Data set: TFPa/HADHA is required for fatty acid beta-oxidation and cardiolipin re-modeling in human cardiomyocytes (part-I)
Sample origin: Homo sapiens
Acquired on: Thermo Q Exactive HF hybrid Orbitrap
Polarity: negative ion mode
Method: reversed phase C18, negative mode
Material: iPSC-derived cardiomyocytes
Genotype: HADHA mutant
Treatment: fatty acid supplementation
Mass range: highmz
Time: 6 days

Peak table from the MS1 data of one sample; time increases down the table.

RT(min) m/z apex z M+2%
4.03 1768.303 3.5e4 2 -
4.03 1617.024 3.0e4 1 -
4.03 1948.046 2.4e4 1 -
4.03 1971.024 1.8e4 - -
4.03 1934.013 1.8e4 1 -
4.03 1604.026 1.2e5 1 84
4.03 1694.054 1.1e5 1 -
4.03 1814.044 5.2e4 1 -
4.03 1807.029 4.9e4 1 52
4.03 1518.026 4.7e4 1 38
4.03 1769.310 3.9e4 - -
4.03 1858.044 3.7e4 1 -
4.03 1890.031 2.9e4 1 -
4.03 1223.740 2.6e4 1 20
4.03 1956.066 2.5e4 - -
4.03 1542.027 2.3e4 1 101
4.03 1767.705 2.3e4 1 -
4.03 1661.078 2.2e4 1 105
4.03 1819.083 2.2e4 - -
4.03 1911.009 2.1e4 - -
4.03 1476.974 2.1e4 - -
4.04 1824.029 2.4e4 - -
4.04 1477.980 2.0e4 1 -
4.04 1898.072 2.0e4 - -
4.05 1816.071 7.8e4 1 69
4.05 1786.060 3.0e4 1 -
4.05 1852.027 2.8e4 - -
4.05 1498.954 2.7e4 1 51
4.05 1696.070 2.7e4 - -
4.05 1643.042 4.3e4 - -
4.05 1640.082 3.4e4 1 67
4.05 1763.023 2.7e4 - -
4.05 1789.042 2.4e4 - -
4.05 1726.041 1.9e4 1 -
4.06 1737.018 2.3e4 1 -
4.06 1767.062 1.0e5 - -
4.06 1746.083 9.1e4 1 14
4.06 1472.073 2.9e4 1 52
4.06 1619.047 2.9e4 - -
4.06 1665.019 2.5e4 1 -
4.06 1584.089 1.8e4 1 -
4.07 1534.073 3.4e4 1 48
4.09 1652.026 2.1e4 - -
4.10 1277.736 1.8e4 1 -
4.13 1243.761 3.2e4 1 27
4.14 1730.079 1.9e4 1 -
4.14 1632.055 4.6e4 - -
4.14 1680.065 3.5e4 1 -
4.14 1597.080 3.1e4 - -
4.14 1644.077 2.6e4 - -
4.14 1500.098 2.1e4 - -
4.14 1618.056 2.7e4 1 86
4.14 1583.059 2.5e4 1 -
4.15 1708.096 2.3e4 1 50
4.15 1498.087 5.5e4 1 -
4.15 1568.040 4.5e4 1 72
4.15 1658.077 4.5e4 1 -
4.15 1633.064 3.8e4 - -
4.15 1596.075 3.7e4 - -
4.15 1645.076 2.6e4 1 -
4.15 1566.023 1.7e4 1 -
4.15 1546.059 6.9e4 1 46
4.15 1608.058 5.3e4 1 53
4.15 1630.039 4.9e4 1 -
4.15 1560.090 3.8e4 1 -
4.15 1684.092 3.2e4 1 38
4.15 1622.095 2.7e4 1 54
4.15 1525.114 2.7e4 1 19
4.15 1653.027 2.2e4 - -
4.15 1629.022 2.1e4 - -
4.15 1592.039 1.7e4 - -
4.15 1574.084 1.8e4 1 -
4.15 1496.043 5.3e4 1 -
4.16 1494.027 3.1e4 1 -
4.16 1448.070 8.3e4 1 37
4.16 1572.075 4.6e4 1 -
4.16 1518.023 4.1e4 1 -
4.16 1507.032 2.5e4 1 45
4.16 1516.006 2.2e4 1 -
4.16 1241.775 6.3e4 1 -
4.16 1594.057 3.4e4 1 -
4.16 1425.017 3.3e4 1 36
4.16 1524.105 3.2e4 - -
4.16 1475.031 2.0e4 1 46
4.16 1446.053 2.0e4 1 -
4.16 1707.083 1.9e4 - -
4.16 1537.026 1.8e4 1 -
4.16 1479.706 3.8e4 1 43
4.16 1335.702 3.4e4 1 43
4.16 1361.717 2.6e4 1 43
4.16 1367.688 1.9e4 1 31
4.17 1286.688 5.0e4 - -
4.18 1285.685 7.2e4 - -
4.18 1397.701 3.0e4 1 33
4.18 1287.692 2.1e4 1 -
4.19 1771.701 1.3e5 1 94
4.19 1781.729 6.2e4 1 73
4.19 1797.730 4.1e4 1 100
4.19 1423.715 4.7e4 1 37
4.19 1717.906 4.0e4 1 56
